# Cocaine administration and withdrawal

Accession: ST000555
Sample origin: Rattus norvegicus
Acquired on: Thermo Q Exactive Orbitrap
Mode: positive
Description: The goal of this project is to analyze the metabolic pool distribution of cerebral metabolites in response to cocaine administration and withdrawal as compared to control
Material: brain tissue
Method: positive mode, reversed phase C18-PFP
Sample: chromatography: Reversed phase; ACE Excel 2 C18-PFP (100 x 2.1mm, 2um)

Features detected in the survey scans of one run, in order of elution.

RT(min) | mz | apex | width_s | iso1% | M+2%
1.40 | 357.1 | 1.4e5 | 2 | 21 | -
1.41 | 386.0 | 1.9e5 | 2 | - | -
1.41 | 164.2 | 1.7e5 | 2 | 17 | -
1.42 | 145.2 | 1.6e5 | 9 | - | -
1.42 | 259.1 | 1.1e5 | 2 | - | -
1.43 | 135.1 | 1.6e5 | 2 | - | -
1.43 | 152.1 | 1.5e5 | 2 | - | -
1.45 | 468.4 | 1.3e5 | 2 | - | -
1.45 | 268.1 | 1.1e5 | 2 | 26 | -
1.45 | 423.9 | 1.4e5 | 2 | - | -
1.46 | 252.2 | 3.0e5 | 2 | 14 | -
1.46 | 537.9 | 2.8e5 | 2 | - | -
1.47 | 132.1 | 2.7e7 | 2 | 6 | 1
1.47 | 262.8 | 9.8e5 | 2 | 5 | -
1.47 | 262.1 | 1.7e5 | 2 | - | -
1.47 | 86.3 | 1.5e5 | 2 | - | -
1.50 | 284.1 | 2.0e6 | 2 | 15 | 2
1.50 | 819.3 | 1.6e5 | 1 | 30 | -
1.50 | 269.0 | 3.4e6 | 1 | 13 | 2
1.50 | 536.8 | 2.7e6 | 1 | 20 | 5
1.50 | 551.8 | 9.2e5 | 1 | 25 | 5
1.51 | 698.8 | 1.2e5 | 2 | 43 | -
1.51 | 135.1 | 2.6e7 | 2 | 7 | 1
1.51 | 402.8 | 1.3e6 | 2 | 20 | 5
1.51 | 399.7 | 6.0e5 | 2 | 19 | -
1.51 | 402.1 | 3.4e5 | 2 | - | -
1.51 | 194.9 | 1.1e5 | 2 | - | -
1.52 | 265.8 | 1.5e6 | 2 | 14 | -
1.52 | 89.3 | 1.3e5 | 2 | - | -
1.52 | 86.3 | 1.2e5 | 3 | - | -
1.53 | 132.2 | 3.1e7 | 2 | 6 | -
1.53 | 262.9 | 8.6e5 | 2 | 15 | 9
1.53 | 262.2 | 2.9e5 | 2 | - | -
1.57 | 159.1 | 7.4e5 | 1 | 10 | -
1.57 | 253.0 | 1.2e5 | 1 | 25 | 9
1.58 | 126.1 | 3.7e5 | 2 | 18 | -
1.59 | 310.2 | 4.4e5 | 6 | 19 | 4
1.59 | 239.1 | 1.1e5 | 2 | - | -
1.60 | 212.1 | 1.4e5 | 2 | - | -
1.60 | 294.1 | 3.4e6 | 2 | 14 | 3
